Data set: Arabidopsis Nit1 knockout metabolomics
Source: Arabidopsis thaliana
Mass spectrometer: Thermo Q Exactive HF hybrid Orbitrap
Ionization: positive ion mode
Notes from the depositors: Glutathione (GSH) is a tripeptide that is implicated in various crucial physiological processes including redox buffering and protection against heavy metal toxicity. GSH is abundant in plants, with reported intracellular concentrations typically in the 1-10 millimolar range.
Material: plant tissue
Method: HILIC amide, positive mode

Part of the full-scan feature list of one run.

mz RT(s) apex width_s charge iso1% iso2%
179.037 141 1.5e6 3 - - -
188.092 141 1.3e6 10 - - -
209.081 141 1.3e6 14 1 13 -
363.156 141 1.1e6 6 - - -
92.037 141 1.1e6 6 - - -
300.148 141 1.1e6 4 - - -
146.060 141 1.1e6 11 - - -
403.361 141 8.8e6 4 1 23 4
118.065 141 3.1e6 5 - - -
207.178 141 1.3e6 2 - - -
152.071 141 1.2e6 5 - - -
103.058 142 8.2e6 2 - - -
127.050 142 7.2e6 3 - - -
102.055 142 6.7e6 3 - - -
146.980 143 4.6e6 27 - - -
242.087 143 5.0e6 37 - - -
88.076 143 3.0e6 14 - - -
118.065 144 3.2e6 3 - - -
368.084 144 1.9e6 5 1 17 7
388.200 144 4.5e6 5 1 15 -
266.160 144 3.2e6 4 1 11 -
145.050 144 1.4e6 7 - - -
116.071 146 2.8e6 7 1 7 -
375.330 146 7.5e6 4 1 22 4
147.044 146 2.4e6 7 - - -
149.137 146 1.7e6 3 - - -
322.186 146 1.4e6 7 1 19 -
316.139 146 1.4e6 7 - - -
120.045 147 1.5e6 6 - - -
149.043 148 2.4e6 1 - - -
254.139 148 2.2e6 3 - - -
91.054 148 2.1e6 5 1 8 -
310.024 148 1.9e6 10 - - -
438.187 148 6.1e6 9 - - -
257.102 148 5.0e6 9 1 14 -
164.074 148 3.2e6 3 - - -
298.186 148 2.8e6 5 1 15 -
101.060 148 2.7e6 2 - - -
221.117 148 2.5e6 6 - - -
464.213 148 2.4e6 8 1 22 -
144.138 148 2.2e6 4 1 11 -
109.043 148 1.7e6 9 - - -
441.137 148 1.5e6 5 1 18 -
281.160 148 1.3e6 5 - - -
101.060 150 4.2e6 3 1 6 -
155.070 150 3.7e6 8 - - -
137.096 150 2.2e6 8 - - -
137.060 150 1.6e6 13 - - -
148.047 150 1.4e6 4 - - -
166.058 150 1.4e6 4 - - -
136.062 150 1.3e6 5 - - -
97.065 150 1.2e6 9 - - -
271.165 150 6.3e6 17 1 16 -
292.103 150 2.6e6 4 1 14 -
123.044 150 1.5e6 5 - - -
175.148 150 1.4e6 7 - - -
95.049 150 1.3e6 12 - - -
346.077 150 1.2e6 23 - - -
105.034 150 1.1e6 6 - - -
179.143 151 1.7e6 7 1 15 -
161.045 151 1.1e6 17 - - -
302.160 151 2.7e6 7 1 16 -
123.081 151 2.2e6 4 - - -
239.187 151 1.9e6 3 - - -
369.191 151 1.4e6 8 1 22 -
403.361 151 1.1e6 2 1 23 -
128.143 151 1.6e6 4 - - -
178.134 151 1.4e6 3 - - -
203.158 152 3.1e6 2 1 9 -
132.102 152 2.1e6 2 - - -
458.218 153 3.4e6 3 1 26 -
266.244 153 1.4e6 2 - - -
100.076 154 7.6e6 4 - - -
161.111 154 7.5e6 2 1 7 9
189.128 154 4.8e6 7 1 14 -
183.138 154 3.7e6 7 1 10 -
130.050 154 2.7e6 15 - - -
149.096 154 2.4e6 5 1 9 -
123.081 154 2.2e6 5 - - -
285.097 154 1.9e6 6 - - -
121.101 154 1.4e6 6 - - -
302.124 154 8.9e6 8 1 12 -
387.202 154 8.1e6 11 - - -
144.982 154 7.6e6 16 - - -
165.127 154 6.7e6 7 1 12 -
61.040 154 5.1e6 1 - - -
234.134 154 4.8e6 5 1 12 -
146.118 154 4.5e6 2 1 5 8
442.171 154 4.0e6 6 - - -
284.113 154 3.5e6 7 - - -
107.086 154 3.4e6 8 1 7 -
147.117 154 2.7e6 7 1 13 -
167.107 154 2.2e6 8 1 14 -
425.157 154 1.7e6 7 1 23 -
282.155 154 1.5e6 7 1 12 -
243.098 154 1.5e6 8 1 10 -
205.071 154 1.5e6 4 - - -
105.070 154 1.2e6 8 - - -
305.150 154 1.2e6 11 - - -
409.184 154 1.1e6 7 1 35 -
432.260 154 1.1e6 8 1 26 -
125.060 155 1.3e6 4 - - -
375.330 155 1.2e6 3 - - -
218.129 155 1.7e6 2 - - -
224.128 155 1.4e6 2 - - -
237.112 156 6.1e6 7 1 12 -
81.034 156 3.3e6 2 - - -
121.101 156 1.3e6 5 - - -
102.125 156 1.2e6 4 - - -
191.143 156 8.7e6 7 1 15 -
209.154 156 7.4e6 12 1 15 -
371.207 156 7.1e6 7 1 19 -
133.101 156 5.3e6 7 - - -
359.170 156 5.0e6 7 1 20 -
116.071 156 3.6e6 17 - - -
137.096 156 3.4e6 7 - - -
298.056 156 3.3e6 6 1 10 -
190.108 156 2.4e6 5 1 12 -
205.122 156 1.3e6 8 - - -
189.142 157 1.4e6 2 - - -
176.147 158 2.0e6 2 - - -
170.081 159 5.7e6 4 1 11 -
197.117 159 5.3e6 6 1 10 -
180.087 159 4.2e6 6 1 8 8
299.053 159 3.5e6 4 1 14 7
283.079 159 2.8e6 2 1 9 -
130.050 159 2.6e6 3 - - -
262.071 159 2.6e6 7 - - -
341.171 159 2.3e6 6 1 19 8
288.144 159 1.9e6 7 1 15 -
381.114 159 1.7e6 22 - - -
178.090 159 1.7e6 6 - - -
366.213 159 1.6e6 7 - - -
376.197 159 1.6e6 8 - - -
526.265 159 1.5e6 5 1 28 -
188.092 159 1.4e6 8 - - -
319.150 159 1.4e6 7 1 13 -
92.037 159 1.2e6 4 - - -
186.076 159 1.1e6 10 - - -
123.092 160 1.5e6 3 - - -
147.095 160 1.6e6 2 - - -
135.092 160 1.4e6 4 - - -
88.112 162 3.2e6 4 - - -
202.107 162 1.1e6 6 - - -
152.107 162 1.3e6 2 - - -
223.133 163 5.3e6 12 1 15 -
103.058 163 4.0e6 6 1 5 5
280.103 163 1.7e6 12 - - -
188.118 163 1.3e6 2 - - -
385.186 163 1.2e6 7 1 22 -
221.117 163 1.1e6 6 1 16 -
369.118 163 7.5e6 8 1 18 -
418.207 163 7.5e6 7 1 20 3
352.151 163 7.1e6 7 1 16 3
132.066 163 3.6e6 4 1 7 -
188.128 163 3.4e6 11 - - -
114.055 163 3.2e6 5 1 6 -
88.076 163 3.1e6 22 1 5 -
266.160 163 2.1e6 7 1 14 -
173.071 163 1.5e6 7 - - -
146.081 163 1.4e6 9 - - -
239.128 163 1.4e6 7 1 14 -
162.131 163 1.2e6 2 - - -
200.059 164 1.3e6 4 - - -
100.076 165 7.7e6 10 - - -
457.234 166 1.6e6 3 1 29 -
192.050 166 2.8e6 17 - - -
130.050 166 3.1e6 15 - - -
364.088 166 1.5e6 7 - - -
132.138 167 2.9e6 1 - - -
114.128 168 1.2e6 3 - - -
100.076 168 7.3e6 12 - - -
132.138 168 5.0e6 2 1 11 -
118.123 168 4.6e6 4 1 8 -
225.086 169 2.8e6 6 - - -
204.113 169 2.5e6 2 - - -
109.076 169 1.7e6 2 - - -
209.129 169 1.3e6 3 - - -
790.277 169 1.4e6 6 - - -
291.236 170 9.0e6 4 1 17 -
161.111 170 1.2e6 2 - - -
142.098 171 2.5e6 2 - - -
175.039 172 8.3e6 7 1 10 -
386.121 172 7.0e6 7 - - -
406.244 172 5.7e6 8 - - -
409.111 172 5.1e6 10 1 25 -
147.044 172 4.9e6 7 1 11 -
191.143 172 4.8e6 8 1 15 -
81.034 172 4.3e6 5 - - -
111.092 172 4.2e6 3 1 4 -
432.187 172 3.6e6 9 - - -
310.150 172 3.2e6 6 - - -
538.229 172 3.1e6 8 1 39 -
91.054 172 2.8e6 7 1 6 -
119.049 172 2.7e6 7 1 12 -
265.107 172 2.6e6 7 1 12 -
181.086 172 2.5e6 4 - - -
227.164 172 2.3e6 9 - - -
795.232 172 1.9e6 9 - - -
356.171 172 1.9e6 5 1 25 -
371.207 172 1.9e6 8 1 25 -
205.086 172 1.8e6 6 - - -
192.042 172 1.6e6 7 - - -
401.160 172 1.4e6 6 1 19 -
193.050 172 1.2e6 4 - - -
199.096 172 1.2e6 5 - - -
366.213 172 1.2e6 4 - - -
235.096 172 1.1e6 4 - - -
568.239 172 2.4e6 7 1 30 -
163.075 172 1.3e6 5 - - -
298.186 172 1.2e6 7 - - -
130.123 173 2.9e6 3 1 9 -
124.087 173 1.5e6 25 - - -
219.113 173 1.3e6 3 - - -
81.034 175 6.5e6 3 - - -
144.982 175 5.7e6 15 - - -
200.092 175 3.4e6 6 1 9 -
146.980 175 2.5e6 12 - - -
221.048 175 1.5e6 7 - - -
407.247 175 1.3e6 8 - - -
118.123 176 1.9e6 3 - - -
194.118 176 1.8e6 3 - - -
113.035 177 1.9e6 4 - - -
81.034 177 6.4e6 3 1 6 -
476.228 177 1.8e6 3 1 32 -
190.108 177 1.5e6 7 - - -
195.065 177 1.4e6 7 1 10 -
185.117 177 1.1e6 7 - - -
113.060 178 2.7e6 3 - - -
123.081 178 5.8e6 3 1 8 -
81.034 178 4.5e6 3 - - -
130.050 178 3.7e6 4 1 8 -
101.107 178 1.5e6 3 - - -
97.076 178 1.4e6 9 - - -
105.070 178 1.4e6 7 - - -
117.073 178 1.2e6 2 - - -
425.158 179 4.8e6 5 1 22 -
179.143 179 4.6e6 5 1 13 -
165.128 179 2.9e6 6 - - -
409.183 179 2.6e6 5 1 21 -
151.075 179 2.5e6 5 1 8 -
147.117 179 1.8e6 6 1 15 -
369.191 179 1.5e6 5 1 27 -
151.148 179 1.3e6 5 - - -
100.076 179 7.4e6 4 - - -
95.060 180 4.8e6 2 1 6 -
107.086 180 2.1e6 5 1 7 -
136.120 180 1.6e6 5 - - -
162.136 180 1.4e6 5 - - -
216.123 180 9.6e6 6 1 14 -
388.205 180 7.8e6 6 1 15 -
119.086 180 4.8e6 6 - - -
432.260 180 3.8e6 5 1 23 -
113.035 180 2.6e6 5 - - -
129.102 180 2.4e6 10 - - -
209.145 180 2.2e6 5 - - -
296.171 180 2.1e6 5 1 15 -
121.101 180 1.9e6 6 - - -
197.117 180 1.8e6 5 1 13 -
114.055 180 1.6e6 5 - - -
782.569 180 1.6e6 8 1 45 -
381.114 180 1.5e6 6 1 16 -
143.082 180 1.5e6 5 - - -
780.554 180 1.5e6 7 1 65 -
445.255 180 1.4e6 7 - - -
99.081 180 1.4e6 5 - - -
346.077 180 1.1e6 7 - - -
284.113 180 1.1e6 5 - - -
161.092 180 1.1e6 5 - - -
93.070 180 1.1e6 6 - - -
204.113 181 6.2e6 2 1 8 -
141.041 181 2.7e6 3 - - -
446.275 181 1.1e6 2 1 22 -
100.076 181 6.9e6 7 - - -
563.297 182 2.3e6 2 1 39 -
124.087 182 2.0e6 9 - - -
175.148 182 1.3e6 3 - - -
192.069 182 2.6e6 3 - - -
328.197 182 2.6e6 3 1 12 -
145.052 182 1.5e6 2 - - -
241.144 182 1.4e6 3 - - -
180.102 182 2.3e6 2 - - -
128.107 182 1.3e6 2 - - -
104.399 184 5.9e6 4 - - -
103.816 184 5.6e6 3 - - -
102.822 184 4.5e6 4 - - -
279.259 184 4.2e6 2 - - -
416.423 185 3.2e6 4 - - -
416.443 185 3.0e6 4 - - -
67.549 185 2.7e6 2 - - -
104.401 185 2.3e6 3 - - -
436.298 185 2.3e6 3 - - -
67.550 185 1.6e6 2 - - -
416.433 185 7.2e6 5 - - -
102.821 185 5.2e6 4 - - -
60.081 185 3.6e6 4 - - -
105.416 185 5.1e6 4 - - -
108.132 185 1.6e6 4 - - -
103.815 186 5.1e6 3 - - -
133.079 187 1.5e6 2 - - -
241.143 188 1.3e6 4 - - -
284.113 188 1.3e6 4 - - -
120.084 189 2.3e6 2 - - -
165.128 189 1.4e6 4 - - -
105.114 189 1.3e6 4 - - -
85.029 189 3.6e6 2 - - -
286.274 190 7.2e6 2 1 15 -
86.097 190 7.1e6 2 1 8 -
310.150 190 2.3e6 5 - - -
296.171 190 2.0e6 8 - - -
193.086 190 1.8e6 4 - - -
268.264 190 1.4e6 3 - - -
144.113 190 1.4e6 2 - - -
163.075 190 1.3e6 7 - - -
124.087 190 1.1e6 6 - - -
192.087 190 1.1e6 9 - - -
369.118 190 5.7e6 7 1 25 -
175.060 190 5.7e6 6 1 8 -
85.028 190 3.9e6 2 - - -
373.128 190 2.2e6 9 1 22 -
97.029 190 2.1e6 3 - - -
224.077 190 1.7e6 32 - - -
780.553 190 1.6e6 11 1 57 -
758.569 190 1.5e6 19 - - -
210.097 190 1.4e6 6 - - -
208.137 190 1.3e6 3 - - -
778.538 190 1.3e6 13 1 46 -
426.176 190 1.2e6 5 - - -
99.092 191 2.8e6 3 - - -
141.001 191 1.8e6 6 - - -
158.027 192 4.7e6 10 - - -
163.060 192 2.4e6 12 - - -
145.050 192 4.5e6 11 1 7 -
180.087 192 4.0e6 8 - - -
100.076 193 8.8e6 2 - - -
127.039 193 2.3e6 11 - - -
85.028 193 4.2e6 2 - - -
97.029 193 2.2e6 2 - - -
114.103 193 1.2e6 3 - - -
354.068 193 5.7e6 7 1 13 -
174.103 193 4.3e6 2 1 10 -
88.076 193 3.1e6 16 - - -
151.042 193 2.5e6 1 - - -
756.554 193 2.3e6 24 1 45 -
242.087 193 2.0e6 37 - - -
204.087 193 1.9e6 8 1 6 -
223.133 193 1.8e6 10 - - -
99.081 193 1.7e6 9 - - -
130.065 193 1.6e6 6 - - -
176.038 193 1.4e6 40 - - -
83.086 193 1.2e6 2 - - -
486.306 193 1.2e6 3 1 34 -
486.234 193 1.2e6 3 1 26 -
223.118 194 6.5e6 11 - - -
119.053 195 2.1e6 8 - - -
83.060 195 2.0e6 4 - - -
302.124 195 1.6e6 7 - - -
508.218 195 1.3e6 9 1 26 -
105.111 196 6.1e6 2 - - -
85.028 196 3.8e6 6 - - -
191.143 196 6.0e6 9 1 14 -
418.207 196 2.8e6 8 1 26 -
69.045 196 2.0e6 4 - - -
200.092 196 2.0e6 8 1 19 -
87.044 196 1.4e6 5 - - -
105.037 196 1.3e6 5 - - -
366.212 196 1.1e6 6 - - -
227.164 198 5.3e6 8 1 18 -
184.097 198 5.0e6 5 1 11 -
90.055 198 2.6e6 5 - - -
371.207 198 2.1e6 9 - - -
98.024 198 1.6e6 4 - - -
216.184 198 1.3e6 5 - - -
100.039 198 1.3e6 7 - - -
224.161 198 1.3e6 4 - - -
89.042 198 1.1e6 2 - - -
221.116 198 3.8e6 5 - - -
406.161 198 1.3e6 10 - - -
387.129 200 9.1e6 10 - - -
129.102 200 7.1e6 7 - - -
95.086 200 5.5e6 7 - - -
305.150 200 5.3e6 21 - - -
409.111 200 5.2e6 9 - - -
175.039 200 4.5e6 9 - - -
91.054 200 2.6e6 11 - - -
220.098 200 2.1e6 5 - - -
119.049 200 1.8e6 9 - - -
220.141 200 1.3e6 3 - - -
795.232 200 1.2e6 9 - - -
207.054 200 1.2e6 9 - - -
213.135 200 1.1e6 3 - - -
85.076 200 3.9e6 3 - - -
100.076 200 7.0e6 3 - - -
130.050 200 4.8e6 18 - - -
157.086 200 1.2e6 5 - - -
194.121 201 1.5e6 2 - - -
388.132 201 1.3e6 8 - - -
86.060 201 1.1e6 9 - - -
139.075 202 3.3e6 8 - - -
147.044 202 2.7e6 11 - - -
